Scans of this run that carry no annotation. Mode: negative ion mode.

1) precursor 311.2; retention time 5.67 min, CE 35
Peak m/z: 183.0 293.2 311.3 266.9 184.0 219.2 231.1 221.1 264.5 265.2 181.9 267.9 248.9 198.1 247.3 239.2 271.3 222.8 216.9 181.1 265.9 273.0 225.1 296.1 197.2 275.2 283.2 243.0 119.0
rel_int: 100.0 21.1 20.4 19.4 14.3 9.4 7.6 7.0 7.0 7.0 5.3 4.5 3.8 3.7 3.0 3.0 2.9 2.9 2.8 2.7 2.6 2.5 2.1 1.6 1.5 1.4 1.3 1.2 1.0

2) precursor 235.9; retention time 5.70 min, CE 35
Peak m/z: 145.9 191.9 190.8 189.4 102.0
rel_int: 100.0 17.2 1.3 1.2 1.1

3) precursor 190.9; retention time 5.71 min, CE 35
Peak m/z: 146.9 176.1 162.8
rel_int: 100.0 2.0 1.0

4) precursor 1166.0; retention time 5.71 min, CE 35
Peak m/z: 1052.3 1006.0 1087.0
rel_int: 100.0 91.7 8.3

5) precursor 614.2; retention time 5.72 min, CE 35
Peak m/z: 590.8 567.7 524.4 523.6 595.7 553.0 467.9 530.6 539.9 552.1 475.6 603.8 568.9
rel_int: 100.0 88.9 41.7 37.4 32.4 29.5 28.9 26.9 24.6 12.4 11.9 11.0 7.8

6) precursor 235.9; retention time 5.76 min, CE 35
Peak m/z: 145.8 191.6 189.9 101.9
rel_int: 100.0 11.7 3.9 1.1

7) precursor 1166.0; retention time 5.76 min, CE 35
Peak m/z: 1006.1 1127.2 906.4 470.2 1120.0
rel_int: 100.0 33.9 25.4 20.7 14.4

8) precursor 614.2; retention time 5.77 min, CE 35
Peak m/z: 580.7 567.7 583.9 605.5 582.9 596.7 595.6 570.0 526.2 546.0 546.9 552.3 523.9 487.9 534.9
rel_int: 100.0 86.9 79.6 76.0 62.9 55.6 34.0 32.2 17.6 17.6 17.1 12.3 12.0 11.4 9.4

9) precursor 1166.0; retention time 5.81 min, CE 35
Peak m/z: 1005.9 1147.9 1150.9 984.6
rel_int: 100.0 24.8 15.6 10.1

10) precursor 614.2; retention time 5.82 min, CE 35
Peak m/z: 570.1 568.7 590.4 591.5 389.0 312.3 567.4 568.0 550.1 573.8 496.9 606.1
rel_int: 100.0 80.1 71.4 61.2 44.0 42.8 39.6 38.6 38.1 33.1 26.5 13.3

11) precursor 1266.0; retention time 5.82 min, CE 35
Peak m/z: 1106.2
rel_int: 100.0

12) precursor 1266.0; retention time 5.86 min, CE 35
Peak m/z: 1106.1 1006.2 724.0
rel_int: 100.0 20.3 16.2

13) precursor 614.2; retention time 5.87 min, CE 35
Peak m/z: 569.4 526.6 386.1 595.7 453.9 596.9 568.7 582.0 541.2 567.8 552.7
rel_int: 100.0 72.2 60.5 31.7 29.5 28.3 24.2 10.5 10.2 8.4 3.8

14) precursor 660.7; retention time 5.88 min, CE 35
Peak m/z: 352.8 571.0 262.9 651.8 219.1 480.9 642.8 614.7
rel_int: 100.0 44.4 21.8 15.8 15.6 12.5 8.4 7.8

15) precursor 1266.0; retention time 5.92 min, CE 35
Peak m/z: 1106.1 744.0 867.9
rel_int: 100.0 15.0 13.5

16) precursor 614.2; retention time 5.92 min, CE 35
Peak m/z: 591.4 596.8 583.3 595.6 439.2 545.8 607.8 568.1 530.0 540.4 482.9 552.0 605.3
rel_int: 100.0 59.4 56.0 43.7 21.7 18.6 18.1 13.2 11.1 8.2 6.2 5.9 3.1

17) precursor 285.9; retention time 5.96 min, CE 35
Peak m/z: 239.9 242.1 229.9 242.9 225.1
rel_int: 100.0 7.6 1.5 1.2 1.2

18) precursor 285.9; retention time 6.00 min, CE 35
Peak m/z: 240.0 267.6 241.9 214.1 241.0 161.0
rel_int: 100.0 6.5 2.9 2.2 2.1 1.1

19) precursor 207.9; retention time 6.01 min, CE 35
Peak m/z: 163.8 145.9 145.1 162.8 102.0 189.9 118.0 172.5 89.9 137.1 179.3 133.9
rel_int: 100.0 75.9 6.4 5.3 4.8 3.3 3.1 2.5 1.8 1.4 1.2 1.0

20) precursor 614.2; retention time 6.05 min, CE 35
Peak m/z: 591.3 584.7 568.8 567.8 574.7 605.2 598.6 543.0 381.4 545.9
rel_int: 100.0 63.4 54.6 53.8 34.4 30.9 29.2 23.9 23.3 7.5

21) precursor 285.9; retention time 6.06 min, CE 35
Peak m/z: 240.0 257.6 241.9 267.9 212.0 285.8 217.2 259.0 213.9
rel_int: 100.0 5.9 4.3 2.9 2.4 1.5 1.3 1.3 1.2

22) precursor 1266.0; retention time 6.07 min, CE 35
Peak m/z: 1106.1 1005.9
rel_int: 100.0 24.8

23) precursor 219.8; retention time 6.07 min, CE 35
Peak m/z: 201.8 204.9 146.0 184.1 173.8 219.9 176.0 178.0 181.5 159.8 193.2 203.1 200.0 133.0 123.1
rel_int: 100.0 49.9 9.7 9.4 8.8 8.1 7.2 4.2 4.1 4.0 3.0 2.5 2.5 2.3 1.3

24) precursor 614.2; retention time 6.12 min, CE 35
Peak m/z: 567.8 582.8 569.9 604.7 570.6 614.3 591.3 590.7 595.6 508.9 542.0
rel_int: 100.0 58.3 39.1 27.0 23.4 18.2 17.3 17.2 15.7 8.2 6.2

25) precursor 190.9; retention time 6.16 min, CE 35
Peak m/z: 146.9
rel_int: 100.0

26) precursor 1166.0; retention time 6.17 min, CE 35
Peak m/z: 1006.1 905.8
rel_int: 100.0 57.0

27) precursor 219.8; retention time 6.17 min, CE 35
Peak m/z: 201.8 204.8 146.0 174.2 220.0 130.0 177.1 148.3 146.7 181.9 164.9 175.7 159.6 191.7 183.7
rel_int: 100.0 64.0 18.6 18.4 16.9 13.7 11.2 10.5 10.4 8.3 6.7 3.3 2.3 2.3 1.8

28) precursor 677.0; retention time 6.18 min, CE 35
Peak m/z: 630.6 340.2 633.5 514.1 632.8 658.7 631.7 403.4 616.0 602.8 653.9
rel_int: 100.0 74.2 73.6 42.5 33.6 33.1 25.6 25.4 20.0 18.1 16.8

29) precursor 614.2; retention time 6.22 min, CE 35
Peak m/z: 567.7 545.0 596.4 545.9 605.2 595.7 525.1 470.1 529.8 597.1 307.9
rel_int: 100.0 85.0 56.0 47.7 39.4 28.4 25.7 25.2 20.5 15.3 7.0

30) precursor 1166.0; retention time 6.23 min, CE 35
Peak m/z: 1006.0 906.2
rel_int: 100.0 21.8

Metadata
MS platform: LTQ-FT (Thermo Fisher Scientific)
Sample: blank or medium control
Data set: LC-MS analysis of parsley
Repository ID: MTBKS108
